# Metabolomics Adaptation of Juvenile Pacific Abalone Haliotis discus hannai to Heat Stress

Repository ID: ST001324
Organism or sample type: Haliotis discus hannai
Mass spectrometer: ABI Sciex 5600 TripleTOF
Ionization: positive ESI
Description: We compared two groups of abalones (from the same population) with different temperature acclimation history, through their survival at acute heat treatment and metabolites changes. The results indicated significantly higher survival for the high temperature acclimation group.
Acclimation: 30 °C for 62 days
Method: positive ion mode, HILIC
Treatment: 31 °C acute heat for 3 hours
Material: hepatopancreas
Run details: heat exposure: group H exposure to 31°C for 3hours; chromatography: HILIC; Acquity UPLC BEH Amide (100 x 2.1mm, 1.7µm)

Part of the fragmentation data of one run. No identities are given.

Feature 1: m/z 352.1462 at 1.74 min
very strong (>50%): 74.0951 86.0985 124.0142 127.0355 169.1008 334.2433 352.1446 | strong (15-50%): 43.0206 70.0654 71.0534 73.0693 81.0757 91.0563 95.0920 97.0782 100.1214 101.0545 105.0687 107.0746 113.0626 115.0421 119.0893

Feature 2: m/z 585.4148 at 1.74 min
very strong (>50%): 353.2213 466.2914 549.2421 | strong (15-50%): 133.0865 183.1427 197.1245 314.9035 324.2154 334.1175 334.2433 352.2158 372.2270 438.3185 443.2809 482.2040 513.2308 531.2328 539.2597 541.2031 552.2728 567.2570 583.4426

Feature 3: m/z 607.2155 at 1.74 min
very strong (>50%): 585.2396 | medium (4-15%): 199.0588 339.1451 353.2134 372.2324 373.1629 399.1807 446.2534 499.2624 519.1917 531.2393 535.1234 538.2388 539.2597 547.2153 549.2520 550.2239 551.2495 552.2233 557.1711 565.2339 567.2202

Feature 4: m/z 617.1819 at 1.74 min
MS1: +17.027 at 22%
very strong (>50%): 617.1844 | strong (15-50%): 607.2437 | medium (4-15%): 133.0962 167.1040 175.0993 200.1189 221.1411 277.2105 295.2097 339.1244 485.1430 493.2645 512.1458 513.1703 529.1749 541.1835 548.1788 563.2378 567.1833 573.1661 575.1797 585.1749

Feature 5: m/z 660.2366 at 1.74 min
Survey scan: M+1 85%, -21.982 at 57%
very strong (>50%): 647.2116 | strong (15-50%): 298.0874 303.0892 330.8940 339.0674 458.2366 499.1714 501.1418 515.1874 527.1694 541.1377 543.1663 545.2053 559.2097 569.1663 582.2450 584.1964 586.1646 587.2197 588.1974 589.1828 591.2106

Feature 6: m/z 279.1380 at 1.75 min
very strong (>50%): 149.0255 | medium (4-15%): 57.0713 201.0465

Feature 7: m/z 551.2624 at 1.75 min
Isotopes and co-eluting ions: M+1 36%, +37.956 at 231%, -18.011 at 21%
very strong (>50%): 551.2598 | weak (<4%): 163.0598 522.2255 523.2665 533.2529

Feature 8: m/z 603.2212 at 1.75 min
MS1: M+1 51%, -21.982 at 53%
very strong (>50%): 551.2565 | strong (15-50%): 603.2166 | weak (<4%): 527.2149 543.1830 559.2333

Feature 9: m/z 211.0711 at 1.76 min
very strong (>50%): 122.0643 150.0583 168.0719 | strong (15-50%): 44.0544 55.0273 59.0532 67.0601 68.0511 81.0428 82.0593 83.0565 84.0842 93.0734 94.0684 96.0495 110.0365 124.0456 125.0697 135.0913 141.0752 151.0618 152.1120

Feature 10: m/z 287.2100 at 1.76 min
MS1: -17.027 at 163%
very strong (>50%): 69.0727 72.0841 81.0719 93.0707 100.1145 142.0617 143.1255 158.0423 172.0834 198.1499 213.1034 | strong (15-50%): 86.0999 105.0774 109.0672 121.1098 127.0355 128.0322 135.0815 139.0711 141.0452 155.0411 156.0383

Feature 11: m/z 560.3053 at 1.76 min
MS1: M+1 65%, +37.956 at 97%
very strong (>50%): 397.2516 522.3668 | strong (15-50%): 70.0654 233.1272 236.1450 261.1135 471.2509 | medium (4-15%): 126.0586 136.0763 147.0541 151.1050 177.0873 183.1485 247.1341 250.1121 282.1270 300.1826 315.1382 504.3592 505.3032 507.2478 522.2480

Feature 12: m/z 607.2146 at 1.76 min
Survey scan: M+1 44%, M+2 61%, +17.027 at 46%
very strong (>50%): 607.2061 | medium (4-15%): 233.1014 339.1945 447.1863 464.1790 475.2066 500.1737 501.1736 503.2079 504.2014 520.2364 531.1879 535.2277 542.2075 545.2155 547.2288 548.1957 550.2474 551.1905 551.3786 560.2373 567.2440

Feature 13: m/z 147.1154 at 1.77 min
very strong (>50%): 65.0444 77.0402 85.0378 91.0549 92.0499 102.0855 119.0663 | strong (15-50%): 41.0437 42.0373 44.0554 55.0585 56.0493 57.0723 60.0520 61.0459 64.9322 66.0467 84.0442 100.0751 105.0572 120.0497 130.0065

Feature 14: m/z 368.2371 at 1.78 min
very strong (>50%): 83.0526 91.0590 101.0615 109.1054 127.0339 131.0919 198.1479 306.1304 | strong (15-50%): 59.0478 79.0576 81.0744 85.0313 87.0451 97.0713 129.0693 130.0626 135.0488 137.0484 140.0572 141.0568 145.0856 147.0847

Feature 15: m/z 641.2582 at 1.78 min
very strong (>50%): 522.3762 | strong (15-50%): 236.1470 504.3652 | medium (4-15%): 259.1415 357.2897 358.1721 367.0964 456.0914 516.2087 521.2174 522.2028 522.6042 528.2896 552.2531 553.2343 563.2279 565.2374 581.2350 599.2228 609.2193 623.2178 624.1372

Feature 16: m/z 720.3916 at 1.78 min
very strong (>50%): 70.0666 430.2478 474.2266 502.2877 549.2521 587.2947 640.4193 702.2974 | strong (15-50%): 321.2014 369.1941 425.1794 484.2645 532.2440 548.2184 552.2201 567.2269 569.2636 581.2486 629.2240 641.1592 641.3513 703.2845

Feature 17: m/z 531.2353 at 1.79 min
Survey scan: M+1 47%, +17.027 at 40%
very strong (>50%): 531.2297 | medium (4-15%): 281.1528 | weak (<4%): 74.0649 83.0641 92.0607 95.0536 97.0409 120.0836 162.1333 164.1147 168.0663 171.1169 173.1283 191.1121 192.0613 203.1180 212.1259 228.1313 230.1414 231.1167 260.2058 329.1683

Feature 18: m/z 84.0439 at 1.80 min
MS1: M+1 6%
very strong (>50%): 42.0373 56.0546 | strong (15-50%): 41.0447 43.0234 67.0578 | medium (4-15%): 40.9232 41.9162 44.0199 46.9702 55.0596 57.0745 65.0398 68.0534 69.0657

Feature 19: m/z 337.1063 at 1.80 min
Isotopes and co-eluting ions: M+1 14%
very strong (>50%): 136.0632 | strong (15-50%): 122.0705 | medium (4-15%): 93.0734 97.0672 107.0892 114.0390 149.0975 151.1119 154.0872 163.1100 165.0902 290.2666 319.2200 | weak (<4%): 79.0588 81.0466 95.0852 105.0760 111.0560 119.0878 120.0682 123.0865 133.0736

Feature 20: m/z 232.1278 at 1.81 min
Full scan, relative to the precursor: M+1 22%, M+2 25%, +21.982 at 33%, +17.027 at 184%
very strong (>50%): 44.0535 | medium (4-15%): 55.0596 56.0525 69.0774 70.0313 71.0901 74.0649 83.0603 86.0998 87.1042 90.0574 100.0765 101.0799 107.0499 111.0486 112.0489 115.0934 131.0099 142.1203 143.0835 152.0894 187.1620

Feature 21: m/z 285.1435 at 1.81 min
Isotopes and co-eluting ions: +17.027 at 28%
very strong (>50%): 170.1551 | strong (15-50%): 59.0630 99.0445 110.0630 127.0894 151.0877 198.1499 | medium (4-15%): 43.0215 57.0724 71.0534 82.0720 88.1170 111.0471 114.0915 141.0769 148.0749 152.0721 157.0440 159.0969 169.0991 175.0753 178.1323

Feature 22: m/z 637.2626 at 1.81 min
very strong (>50%): 637.2584 | strong (15-50%): 569.2504 | medium (4-15%): 434.1832 619.2357 | weak (<4%): 283.1688 327.1269 333.1628 336.1139 391.0970 493.2304 493.7143 515.1941 527.1600 533.1718 561.1757 577.1601 578.2004 581.2150 593.1876 602.2920 604.1592 605.1647

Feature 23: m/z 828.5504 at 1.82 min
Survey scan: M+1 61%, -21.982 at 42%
very strong (>50%): 184.0720 828.5469 | strong (15-50%): 637.2549 | medium (4-15%): 533.2302 704.2504 705.2800 | weak (<4%): 186.0831 204.0965 517.1703 578.3660 590.9582 594.3347 595.1641 595.3080 597.2743 619.2986 637.4359 702.2642 703.1954 810.2847 810.4727 825.9440

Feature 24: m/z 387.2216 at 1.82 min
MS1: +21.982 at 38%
very strong (>50%): 70.0701 361.2504 | strong (15-50%): 86.1024 157.0985 173.1320 180.1371 185.0914 187.1139 198.1538 211.1609 296.1545 300.1995 323.1612 352.2211 | medium (4-15%): 73.0645 79.0463 83.0885 105.0687 111.0396 117.0645 125.0917 126.0538

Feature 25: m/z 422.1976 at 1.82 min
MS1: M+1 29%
very strong (>50%): 232.0640 | strong (15-50%): 186.0562 | medium (4-15%): 81.0681 91.0563 104.0714 105.0730 119.0847 120.0820 122.1015 133.1027 136.0795 137.0566 144.0904 147.1154 150.0565 157.1003 161.0758 168.1046 179.0937 183.1503 194.0802 214.0500

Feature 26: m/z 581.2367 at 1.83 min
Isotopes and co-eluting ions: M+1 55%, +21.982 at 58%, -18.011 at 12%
very strong (>50%): 581.2384 | weak (<4%): 186.0600 214.0500 232.0705 241.1181 253.1368 269.1306 284.0751 388.1705 411.2022 420.1755 422.2809 428.1691 430.1749 446.1644 448.1821 509.2465 524.2214 537.2254 553.2178 563.2312 564.2221

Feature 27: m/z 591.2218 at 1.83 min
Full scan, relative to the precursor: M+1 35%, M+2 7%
very strong (>50%): 591.2142 | weak (<4%): 531.2005 547.2318 581.2350

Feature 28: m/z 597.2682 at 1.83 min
very strong (>50%): 591.2176 | weak (<4%): 565.2373

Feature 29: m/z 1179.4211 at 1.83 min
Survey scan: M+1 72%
very strong (>50%): 589.2034 591.2142 | strong (15-50%): 588.2282 860.5828 | medium (4-15%): 587.2096 590.1998 | weak (<4%): 860.4220

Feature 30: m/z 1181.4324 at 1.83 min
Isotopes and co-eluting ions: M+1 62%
very strong (>50%): 591.2142 | strong (15-50%): 589.2068 | medium (4-15%): 590.2237 592.2157 593.2386 1181.4258 | weak (<4%): 588.2350
